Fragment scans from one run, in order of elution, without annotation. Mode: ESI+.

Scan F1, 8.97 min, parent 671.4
strong (>30%): 159.0 227.0 671.4
medium (5-30%): 51.6 70.4 93.6 149.1 156.1 243.9 343.2 411.5 533.4 545.4 548.3 574.4 595.4 601.9 631.4 648.1 658.2 661.2 668.1 668.8 669.5 669.6 671.5 671.5 671.6

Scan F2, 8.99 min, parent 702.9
strong (>30%): 227.0
medium (5-30%): 49.5 60.8 85.3 129.9 155.9 158.8 159.0 160.8 162.9 165.1 203.2 228.0 294.9 301.2 327.2 333.2 362.9 363.0 381.1 430.9 442.9 495.3 573.2 669.9 670.5 671.0 699.5

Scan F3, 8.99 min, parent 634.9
strong (>30%): 159.0 227.0
medium (5-30%): 55.6 57.4 61.7 91.0 117.4 123.1 157.0 169.3 171.1 216.9 228.0 228.9 249.1 314.2 321.2 360.2 415.3 498.3 566.0 569.5 579.3 591.5 608.4 609.8 610.1 618.4

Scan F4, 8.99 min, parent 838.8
strong (>30%): 159.0 227.0
medium (5-30%): 47.4 51.0 116.7 184.1 198.6 226.8 228.0 255.1 259.1 267.1 294.9 295.0 296.9 317.0 362.9 402.8 430.9 432.0 538.8 567.3 583.4 597.5 731.5 779.7 780.5 805.0

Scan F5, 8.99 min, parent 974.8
strong (>30%): 159.0 227.0 362.9 362.9 430.9
medium (5-30%): 57.5 87.2 133.0 191.1 204.0 218.7 219.4 229.0 230.9 260.2 294.8 294.9 297.8 363.9 430.8 455.6 498.9 500.9 527.5 562.9 634.9 652.8 841.7

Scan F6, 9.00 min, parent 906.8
strong (>30%): 227.0
medium (5-30%): 45.7 121.7 123.1 147.8 159.0 163.5 201.2 226.8 227.8 238.9 268.1 294.9 301.2 356.2 362.9 363.9 430.9 446.0 472.8 498.9 557.5 622.8 634.9 638.9 767.4 846.3 863.2

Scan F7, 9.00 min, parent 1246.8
strong (>30%): 159.0 227.0 227.0 294.9 362.9 430.9 498.9 566.9 702.9
medium (5-30%): 73.9 191.6 201.0 219.1 226.9 305.4 330.3 431.9 465.2 546.2 560.5 634.9 782.6 829.8 841.6 906.2 963.8 1114.7 1205.6

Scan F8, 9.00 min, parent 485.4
strong (>30%): 121.1 135.0 135.1 159.0 216.9 227.0 281.1 339.2 415.3 459.0 485.4
medium (5-30%): 95.7 141.0 213.0 285.1 359.0 378.4 387.2 417.3 440.0 442.1 485.5

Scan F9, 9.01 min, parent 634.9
strong (>30%): 159.0 227.0
medium (5-30%): 77.1 80.7 91.0 116.2 131.0 151.1 187.0 224.9 226.7 239.2 252.9 283.3 289.1 291.2 295.0 298.9 329.2 361.0 366.9 410.8 461.3 475.3 491.4 575.5 598.9 600.4

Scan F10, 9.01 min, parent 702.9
strong (>30%): 159.0 227.0
medium (5-30%): 72.1 75.7 76.4 156.4 176.0 189.6 228.0 229.3 235.1 294.9 298.9 323.2 330.2 337.2 362.9 387.1 389.3 465.2 527.4 620.4 634.1 670.4 690.0 699.4 700.5 703.1

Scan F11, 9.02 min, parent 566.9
strong (>30%): 159.0 227.0
medium (5-30%): 50.9 74.2 80.2 85.8 88.7 91.0 110.1 119.1 127.7 133.0 144.2 154.5 172.3 226.9 228.0 298.9 299.3 301.2 362.9 366.9 383.2 451.4 495.3 500.5 507.2 565.4

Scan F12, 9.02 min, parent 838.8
strong (>30%): 227.0 362.9
medium (5-30%): 95.3 156.6 159.0 160.0 163.1 170.9 196.4 237.1 284.8 294.9 319.2 326.1 329.2 333.2 372.2 395.2 416.3 430.9 465.2 566.9 607.4 635.5 657.6 741.6 791.8 836.6

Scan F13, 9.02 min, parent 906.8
strong (>30%): 227.0 362.9 430.9
medium (5-30%): 45.7 85.5 159.0 191.0 226.8 226.8 228.0 251.1 294.9 295.9 399.2 434.4 465.2 475.4 477.5 496.2 505.3 583.5 655.6 703.9 839.5 872.6 881.0 886.6 903.1

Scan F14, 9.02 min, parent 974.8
strong (>30%): 159.0 227.0 430.9
medium (5-30%): 86.9 164.0 214.6 228.0 263.1 272.0 294.9 305.2 315.2 329.2 348.3 362.9 400.9 450.9 465.2 498.9 519.9 568.9 634.9 702.8 750.8 840.6 841.5 845.6 883.6

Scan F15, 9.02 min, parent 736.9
strong (>30%): 159.0 226.9 329.2 330.2 465.2
medium (5-30%): 91.0 103.8 121.0 139.1 148.8 162.9 172.0 200.2 251.1 297.1 330.3 367.8 372.1 388.9 397.2 400.9 430.9 444.9 465.2 574.3 601.5 623.4 713.1

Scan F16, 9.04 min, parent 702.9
strong (>30%): 159.0 226.9 329.2 699.6
medium (5-30%): 117.1 191.1 202.6 224.1 290.9 291.1 294.9 330.3 347.3 430.9 435.3 563.4 581.4 641.5 671.5 682.8 699.5 699.9 700.2 700.4 700.5 701.2 702.8 703.1

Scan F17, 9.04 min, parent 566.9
strong (>30%): 159.0 227.0
medium (5-30%): 58.8 91.0 101.8 152.2 158.9 159.2 159.3 160.0 161.0 164.9 217.2 228.0 231.2 247.1 254.1 273.2 283.3 319.2 355.2 361.1 380.2 429.3 469.3 511.4 564.4 565.4

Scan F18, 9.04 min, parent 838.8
strong (>30%): 159.0 226.9
medium (5-30%): 85.7 131.7 136.5 145.0 146.0 160.1 161.0 173.1 228.0 228.9 239.4 265.1 267.0 281.1 294.9 298.9 329.2 329.3 362.9 363.9 411.2 430.9 741.2 767.3 769.4 835.2

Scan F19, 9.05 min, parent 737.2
strong (>30%): 159.0 169.1 187.0 226.9 289.2 308.9 329.2 465.2 465.2 731.4 735.5 737.2
medium (5-30%): 123.1 175.1 176.0 181.9 216.9 277.2 289.1 323.2 331.2 351.2 380.8 470.8 479.0 537.4 710.8 719.3

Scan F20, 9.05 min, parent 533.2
strong (>30%): 137.1 203.2 329.2 451.2 530.4 531.4
medium (5-30%): 122.1 135.0 159.0 162.9 215.1 254.1 257.4 329.9 331.2 347.1 376.2 391.2 445.3 467.2 473.4 474.3 487.4 506.4 531.2 531.4 532.8 533.3

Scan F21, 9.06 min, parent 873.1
strong (>30%): 159.0 227.0 329.2 465.2
medium (5-30%): 57.1 108.5 148.0 166.6 232.2 242.9 253.1 261.2 305.1 309.2 322.9 324.6 330.3 341.1 362.9 397.2 447.3 736.5 808.6 837.6 844.1 854.8 862.1 873.4

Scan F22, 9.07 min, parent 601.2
strong (>30%): 152.7 329.2 599.5
medium (5-30%): 109.1 123.0 159.0 225.1 226.9 229.1 284.8 305.7 330.3 345.2 365.2 365.3 375.2 397.2 398.3 444.3 463.3 565.8 580.7 584.5 597.9 598.4 599.5 601.5 601.5

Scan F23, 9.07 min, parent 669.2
strong (>30%): 66.0 110.1 159.0 159.0 160.0 161.1 173.2 227.0 272.4 283.3 298.8 311.3 323.3 329.2 349.1 397.2 465.2 473.2 518.9 556.4 556.5 600.6 613.3 625.7 667.4 667.6 669.5 669.6

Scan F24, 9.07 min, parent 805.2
strong (>30%): 159.0 227.0 329.2 362.9 465.2 466.2
medium (5-30%): 62.7 139.1 149.9 226.2 236.3 329.3 337.0 349.2 352.8 378.3 397.2 413.3 425.8 430.9 462.4 488.8 543.9 634.9 660.8 704.5 784.6 805.0

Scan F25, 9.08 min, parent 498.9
strong (>30%): 159.0 226.9
medium (5-30%): 91.0 93.0 93.5 111.0 122.1 128.0 135.1 144.9 160.0 161.0 162.9 189.1 213.0 228.0 229.0 230.9 237.1 239.1 298.9 301.9 323.2 323.9 329.2 362.9 401.2 443.3

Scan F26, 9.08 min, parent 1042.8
strong (>30%): 159.0 227.0 228.0 362.9
medium (5-30%): 118.9 119.0 126.5 193.2 226.1 243.9 250.1 321.3 329.2 340.0 364.0 367.1 421.8 431.4 437.2 457.2 465.2 466.2 498.9 499.9 591.5 641.2 734.5 902.6

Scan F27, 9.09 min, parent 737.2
strong (>30%): 159.0 227.0 329.2 330.2 397.2 466.2 737.5
medium (5-30%): 83.2 99.5 106.1 117.7 125.0 179.0 222.1 291.1 294.9 301.2 347.2 362.9 363.9 366.9 378.9 430.3 465.2 679.6 703.4 735.5 737.5

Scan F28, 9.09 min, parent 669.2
strong (>30%): 108.7 159.0 227.0 329.2 430.9
medium (5-30%): 172.1 175.9 177.2 179.6 232.9 263.9 309.3 311.3 330.2 332.1 362.9 372.9 373.2 402.9 404.8 419.2 560.9 569.4 579.5 644.8 652.2 652.7 669.5

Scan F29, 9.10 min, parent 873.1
strong (>30%): 159.0 201.0 226.9 329.2 330.2 362.9 430.9 465.2
medium (5-30%): 122.0 179.1 212.1 275.0 294.9 320.2 325.0 366.9 388.9 397.2 398.3 448.4 466.3 566.9 635.5 736.6 827.5 845.6 872.7 873.4

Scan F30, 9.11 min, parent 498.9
strong (>30%): 159.0 227.0
medium (5-30%): 56.4 91.0 102.0 144.9 158.6 158.9 160.0 162.9 184.9 195.1 228.0 230.9 232.9 252.9 286.3 296.1 298.9 301.2 313.2 315.2 389.3 468.8 496.3 496.9 497.3 497.4

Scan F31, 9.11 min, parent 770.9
strong (>30%): 159.0 227.0
medium (5-30%): 61.2 90.4 100.2 176.4 180.7 185.1 201.0 228.0 294.9 294.9 324.2 362.9 389.8 391.2 406.9 420.9 430.9 432.4 465.2 521.2 682.6 697.6 745.8 751.5 752.2 770.6

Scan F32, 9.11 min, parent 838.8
strong (>30%): 227.0 362.9
medium (5-30%): 159.0 294.9 430.9 431.9
weak (<5%): 55.4 120.8 124.5 147.7 178.7 192.2 201.0 253.1 261.1 270.0 313.1 329.2 405.2 437.9 442.9 447.3 498.9 521.1 566.9 634.9 683.5 686.4

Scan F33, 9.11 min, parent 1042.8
strong (>30%): 159.0 227.0 294.9 362.9 430.9 498.9 566.9
medium (5-30%): 47.1 85.9 144.8 171.7 228.0 229.0 294.9 325.1 345.1 431.9 432.9 465.2 566.9 634.9 638.9 702.9 770.1 770.9 821.0 838.8 964.8

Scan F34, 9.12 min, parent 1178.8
strong (>30%): 159.0 226.9 362.9 430.9 498.9
medium (5-30%): 51.5 80.8 101.8 123.1 156.9 227.0 243.9 291.1 320.9 346.4 391.3 432.9 498.9 566.9 573.2 596.8 634.9 674.5 702.9 742.8 841.5 906.8 1067.3

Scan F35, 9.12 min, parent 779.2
strong (>30%): 47.5 91.0 157.0 159.0 179.1 216.9 227.0 311.0 311.9 329.2 349.7 362.9 374.9 384.9 444.8 453.2 496.4 498.9 504.3 507.4 540.5 670.9 714.7 716.8 725.3 743.7 760.5 775.8

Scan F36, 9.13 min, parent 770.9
strong (>30%): 159.0 227.0 362.9
medium (5-30%): 57.0 64.1 70.1 80.3 91.0 91.2 113.5 126.5 134.1 157.0 160.0 171.7 195.1 228.0 228.9 237.4 266.2 294.9 349.6 364.9 430.9 442.9 473.8 683.6 760.8

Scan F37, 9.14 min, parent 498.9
strong (>30%): 159.0 227.0 230.9
medium (5-30%): 54.6 56.1 58.3 88.2 91.0 128.3 138.8 140.0 141.0 144.9 162.9 164.9 193.6 199.0 215.1 237.0 270.9 273.1 298.9 301.2 343.2 417.3 481.3 495.8 496.8

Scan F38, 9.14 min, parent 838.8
strong (>30%): 159.0 227.0 362.9
medium (5-30%): 61.0 93.8 119.1 179.1 244.5 294.9 298.9 338.9 343.9 347.0 363.9 367.2 430.9 434.9 498.9 569.4 835.6
weak (<5%): 54.4 191.0 200.5 354.7 362.3 366.9 502.9 619.3

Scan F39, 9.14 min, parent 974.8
strong (>30%): 227.0
medium (5-30%): 159.0 159.1 160.0 228.0 229.0 294.9 362.9 363.9 364.9 430.9 431.0 432.9 498.9 566.9 567.9
weak (<5%): 76.9 91.0 154.0 225.8 226.9 289.9 309.4 329.3 358.1 363.0 702.8 794.5

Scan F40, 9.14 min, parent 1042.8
strong (>30%): 226.9 362.9
medium (5-30%): 63.4 79.7 99.3 115.0 136.1 159.0 189.6 228.0 294.9 295.9 352.9 364.9 365.8 430.9 456.8 498.9 510.8 566.9 634.9 671.5 681.9 702.9 770.8 772.8 774.4 1041.2

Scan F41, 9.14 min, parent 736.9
strong (>30%): 159.0 227.0
medium (5-30%): 129.0 159.0 185.9 189.1 227.0 228.9 230.9 235.1 242.9 298.9 325.1 329.2 330.3 335.2 362.9 376.8 382.9 430.9 467.3 510.2 543.3 630.0 649.5 676.4 711.5 736.5

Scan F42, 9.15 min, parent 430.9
strong (>30%): 91.0 159.0
medium (5-30%): 49.5 76.4 81.0 93.6 105.6 111.1 159.3 227.0 227.0 227.2 311.3 408.9 421.9

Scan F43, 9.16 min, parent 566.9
strong (>30%): 159.0 227.0
medium (5-30%): 56.3 68.8 88.8 101.8 108.6 109.3 124.4 140.1 142.2 144.9 146.2 160.0 162.9 167.2 220.9 230.9 231.0 231.9 298.9 366.9 424.3 499.5 534.3 551.3 564.5 567.1

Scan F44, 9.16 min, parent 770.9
strong (>30%): 159.0 227.0 362.9
medium (5-30%): 67.8 101.1 101.9 119.4 119.6 143.2 162.0 178.9 199.3 220.7 228.0 228.9 242.9 253.1 294.0 294.9 430.9 481.3 498.9 507.1 621.4 647.8 706.6 754.6 755.6

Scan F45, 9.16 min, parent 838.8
strong (>30%): 226.9 362.9
medium (5-30%): 81.5 91.0 159.0 228.0 294.9 363.9 430.9 566.9
weak (<5%): 56.9 64.8 72.1 74.7 75.9 89.5 133.4 148.1 218.9 226.6 229.0 274.1 329.2 355.2 366.9 431.9 583.9 838.6

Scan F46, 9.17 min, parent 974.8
strong (>30%): 159.0 227.0 362.9 430.9
medium (5-30%): 106.7 145.8 158.5 159.0 176.9 177.1 199.0 227.0 294.9 297.2 363.0 364.9 432.9 434.9 456.9 498.9 542.5 566.9 702.9 703.8 770.9 795.1 841.5 913.8

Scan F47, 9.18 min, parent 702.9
strong (>30%): 159.0 227.0
medium (5-30%): 111.1 149.9 294.9 362.9 670.5
weak (<5%): 80.3 84.0 91.0 116.0 158.7 161.0 202.2 225.3 239.1 312.9 363.9 402.7 417.3 453.2 467.8 542.8 599.6 635.1 669.5 670.9 702.5

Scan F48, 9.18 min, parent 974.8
strong (>30%): 159.0 227.0 362.9 430.9
medium (5-30%): 48.4 75.5 78.5 107.0 156.0 159.7 217.9 228.0 235.1 242.9 260.4 327.2 359.5 362.3 363.0 363.9 367.9 431.0 475.4 490.4 498.9 614.8 685.4 853.6

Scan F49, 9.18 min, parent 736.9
strong (>30%): 226.9 329.2 430.9
medium (5-30%): 62.8 88.0 159.0 160.9 184.9 220.0 230.9 252.9 315.9 330.3 362.9 367.2 377.3 405.2 417.4 420.9 521.2 609.8 645.5 668.7 691.0 706.5 719.0 733.2 736.5

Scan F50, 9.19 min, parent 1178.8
strong (>30%): 227.0 362.9 430.9 566.9 702.9
medium (5-30%): 68.2 75.6 135.0 158.5 159.0 203.9 223.1 229.0 230.0 242.9 294.9 363.0 365.1 432.9 498.9 570.9 634.9 637.8 708.5 830.8 837.1 846.2 985.2

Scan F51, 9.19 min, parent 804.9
strong (>30%): 159.0 184.1 202.7 206.1 227.0 307.2 362.9 413.3 430.9 447.1 603.1 737.4
medium (5-30%): 50.5 51.4 129.9 160.0 203.3 214.8 243.9 271.0 295.0 310.9 329.3 567.9 666.8 733.3 801.4 802.6

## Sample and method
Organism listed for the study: Actinomyces
Acquired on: maXis
Study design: Fractions of extracts from 39 marine-derived actinomycete bacterial strains were analysed by LC-MS for natural product discovery. Solvent blanks are interspersed between samples. No experimental comparison is designed.
Project: ICBG Stuffs Upload
